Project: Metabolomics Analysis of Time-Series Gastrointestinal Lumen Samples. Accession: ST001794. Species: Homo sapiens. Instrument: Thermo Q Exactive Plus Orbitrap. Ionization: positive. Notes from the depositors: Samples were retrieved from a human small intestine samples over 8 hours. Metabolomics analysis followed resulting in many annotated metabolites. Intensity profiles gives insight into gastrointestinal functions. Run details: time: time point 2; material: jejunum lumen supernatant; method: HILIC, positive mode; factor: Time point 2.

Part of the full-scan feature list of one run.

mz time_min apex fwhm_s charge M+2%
318.203 7.36 3.5e5 3 1 -
74.085 7.36 3.0e5 9 - -
118.065 7.37 1.9e6 5 - -
347.096 7.37 4.9e5 3 - -
214.151 7.37 2.9e5 8 - -
363.070 7.37 1.5e5 3 - -
370.172 7.37 1.5e5 2 - -
474.293 7.37 1.4e5 2 - -
144.102 7.37 1.1e6 3 1 -
62.060 7.38 6.7e5 3 - -
102.128 7.39 1.4e6 2 - -
72.081 7.39 8.2e5 6 - -
129.122 7.39 7.8e5 1 - -
115.123 7.40 1.7e6 8 - -
117.139 7.40 4.2e5 28 - -
100.112 7.40 6.2e5 12 - -
129.122 7.41 2.0e6 3 1 -
112.095 7.42 3.9e5 5 - -
464.251 7.42 2.2e5 2 - -
80.948 7.42 2.0e5 13 - -
300.193 7.44 3.8e5 4 - -
88.076 7.45 2.3e6 6 - -
87.092 7.45 3.4e5 44 - -
72.081 7.45 8.2e5 3 - -
332.219 7.46 3.9e5 3 1 -
214.145 7.47 4.7e5 8 - -
381.870 7.48 1.3e5 9 - -
214.033 7.50 4.8e5 21 - -
115.123 7.50 1.9e6 14 - -
102.128 7.50 1.5e6 11 - -
347.096 7.50 1.4e6 3 1 -
116.107 7.50 1.2e6 16 - -
88.112 7.50 7.6e5 8 - -
100.112 7.50 6.2e5 16 - -
214.030 7.50 3.6e5 6 - -
260.152 7.50 2.4e5 13 - -
162.907 7.50 1.5e5 12 - -
88.076 7.52 2.3e6 6 - -
69.045 7.53 1.6e5 16 - -
137.608 7.53 1.5e5 2 - -
93.058 7.54 2.8e5 2 - -
92.050 7.54 1.5e5 2 - -
139.052 7.54 8.7e5 3 - -
141.082 7.54 4.9e5 3 - -
196.109 7.54 4.8e5 3 - -
139.056 7.54 3.4e5 3 - -
176.011 7.54 3.0e5 2 - -
157.103 7.54 2.9e5 3 - -
94.065 7.54 2.2e5 3 - -
141.074 7.54 1.8e5 3 - -
198.177 7.54 1.8e5 6 - -
112.103 7.54 1.7e5 3 - -
392.222 7.54 1.3e5 2 - -
202.073 7.55 4.6e5 3 - -
118.065 7.56 1.9e6 4 - -
250.166 7.56 1.9e5 3 - -
444.283 7.56 1.5e5 2 - -
88.112 7.58 8.2e5 6 - -
357.178 7.58 1.9e5 2 - -
332.219 7.58 1.3e5 1 - -
88.076 7.58 2.2e6 2 - -
102.128 7.58 1.4e6 2 - -
70.065 7.58 9.7e5 11 - -
117.139 7.60 5.7e5 3 - -
102.128 7.62 1.4e6 4 - -
352.185 7.62 7.5e5 2 1 -
374.168 7.62 1.5e5 2 - -
277.090 7.64 7.0e5 2 1 -
70.065 7.65 1.3e6 3 - -
214.144 7.65 2.8e5 4 - -
340.709 7.65 1.7e5 3 2 -
116.107 7.66 1.0e6 2 - -
194.118 7.67 2.1e6 16 - -
219.027 7.67 3.1e5 8 - -
225.035 7.67 2.3e5 12 - -
117.139 7.68 6.5e5 4 - -
64.016 7.68 2.3e5 7 - -
642.383 7.68 1.4e5 3 - -
369.958 7.68 1.4e5 10 - -
198.177 7.68 1.4e5 3 - -
70.065 7.69 1.6e6 3 - -
72.081 7.69 8.7e5 14 1 -
229.080 7.70 7.9e5 3 - -
204.056 7.70 6.3e5 8 - -
72.081 7.72 9.3e5 2 - -
117.139 7.72 7.9e5 2 - -
141.066 7.72 5.2e5 3 - -
318.203 7.72 3.1e5 3 - -
115.123 7.73 1.9e6 13 - -
116.107 7.73 1.3e6 5 - -
69.045 7.73 2.1e5 14 - -
80.050 7.73 1.9e5 17 - -
70.065 7.74 1.9e6 3 - -
383.117 7.74 1.6e5 7 - -
214.145 7.75 3.3e5 4 1 -
216.923 7.75 1.5e5 13 - -
88.112 7.76 8.2e5 6 - -
90.977 7.76 4.7e5 14 - -
116.107 7.77 1.4e6 3 - -
245.075 7.77 1.3e6 3 1 -
500.357 7.80 2.4e5 5 - -
215.140 7.80 1.7e5 5 - -
75.100 7.81 2.2e6 1 - -
122.109 7.81 1.3e6 2 - -
88.112 7.81 8.1e5 35 - -
144.983 7.81 4.7e5 8 - -
544.321 7.81 1.5e5 5 - -
156.150 7.81 4.7e5 39 - -
316.188 7.81 2.5e5 8 - -
121.102 7.81 1.7e5 4 - -
158.965 7.82 1.3e6 3 - -
266.161 7.82 5.6e5 8 1 -
189.125 7.82 2.6e5 11 - -
203.139 7.82 1.7e5 8 - -
122.109 7.83 1.5e6 7 - -
116.071 7.83 1.0e6 9 1 -
180.050 7.83 2.8e5 20 - -
104.071 7.83 1.6e5 6 - -
125.131 7.84 2.2e5 10 - -
164.126 7.84 1.5e5 6 - -
214.113 7.84 1.4e5 4 - -
166.129 7.84 2.3e5 7 - -
77.109 7.85 1.0e6 8 - -
146.118 7.85 9.9e5 6 - -
220.168 7.85 2.1e5 5 - -
170.101 7.86 1.4e6 8 - -
566.890 7.86 8.2e5 11 - -
169.170 7.86 4.4e5 54 1 -
167.079 7.86 3.9e5 7 - -
184.095 7.86 2.5e5 7 - -
118.123 7.86 2.5e5 43 - -
872.834 7.86 2.3e5 7 - -
238.088 7.86 2.1e5 9 - -
185.115 7.86 1.8e5 5 - -
303.054 7.86 1.4e5 3 - -
158.964 7.87 2.3e6 5 - -
362.927 7.87 1.8e6 11 1 -
116.107 7.87 1.7e6 6 - -
430.915 7.87 1.5e6 12 - -
64.016 7.87 1.5e6 8 - -
294.940 7.87 1.2e6 11 1 -
101.060 7.87 8.3e5 9 - -
634.878 7.87 6.7e5 10 - -
770.853 7.87 5.9e5 9 - -
218.152 7.87 3.7e5 6 - -
255.101 7.87 2.2e5 7 - -
304.060 7.87 1.4e5 3 - -
217.105 7.87 1.3e5 4 - -
102.128 7.88 1.7e6 15 - -
167.155 7.88 1.0e6 69 - -
838.841 7.88 4.2e5 10 1 -
668.871 7.88 2.9e5 6 - -
736.858 7.88 2.7e5 6 - -
360.214 7.88 1.5e5 7 - -
88.076 7.88 2.2e6 9 - -
72.081 7.89 1.2e6 11 - -
173.079 7.89 3.6e5 10 - -
804.846 7.89 2.1e5 7 - -
115.123 7.90 1.8e6 3 - -
277.090 7.90 1.6e6 8 1 -
498.902 7.90 1.1e6 11 - -
117.139 7.90 8.6e5 13 - -
702.865 7.90 7.4e5 9 1 -
140.069 7.90 6.1e5 21 - -
74.108 7.90 4.0e5 3 - -
225.035 7.90 1.7e5 7 - -
374.064 7.90 1.6e5 6 - -
215.064 7.91 3.1e5 8 - -
182.082 7.91 2.2e5 11 - -
342.140 7.91 2.1e5 6 - -
144.102 7.91 1.5e5 4 - -
92.037 7.91 1.4e5 7 - -
124.118 7.91 3.3e5 4 - -
304.188 7.92 3.8e5 3 - -
204.057 7.92 1.6e5 3 - -
118.065 7.94 2.2e6 5 1 -
70.065 7.94 2.1e6 3 - -
103.131 7.94 1.4e5 24 - -
72.081 7.95 1.5e6 2 - -
145.170 7.95 1.2e6 24 - -
306.076 7.95 5.7e5 11 - -
140.127 7.95 5.5e5 25 - -
502.273 7.95 3.3e5 2 - -
290.172 7.95 3.1e5 4 - -
387.225 7.95 2.2e5 2 - -
510.038 7.95 1.7e5 4 - -
442.051 7.95 1.6e5 4 - -
638.249 7.95 1.6e5 2 - -
214.113 7.95 1.4e5 9 - -
458.310 7.95 6.9e5 2 - -
143.155 7.95 6.0e5 80 - -
480.292 7.95 2.5e5 2 - -
300.109 7.95 1.5e5 7 - -
102.128 7.96 1.7e6 21 - -
83.061 7.97 7.0e5 14 - -
287.097 7.97 7.0e5 7 - -
214.147 7.97 6.2e5 25 - -
217.069 7.97 5.7e5 3 - -
72.081 7.98 1.4e6 2 - -
310.177 7.99 3.2e5 6 1 -
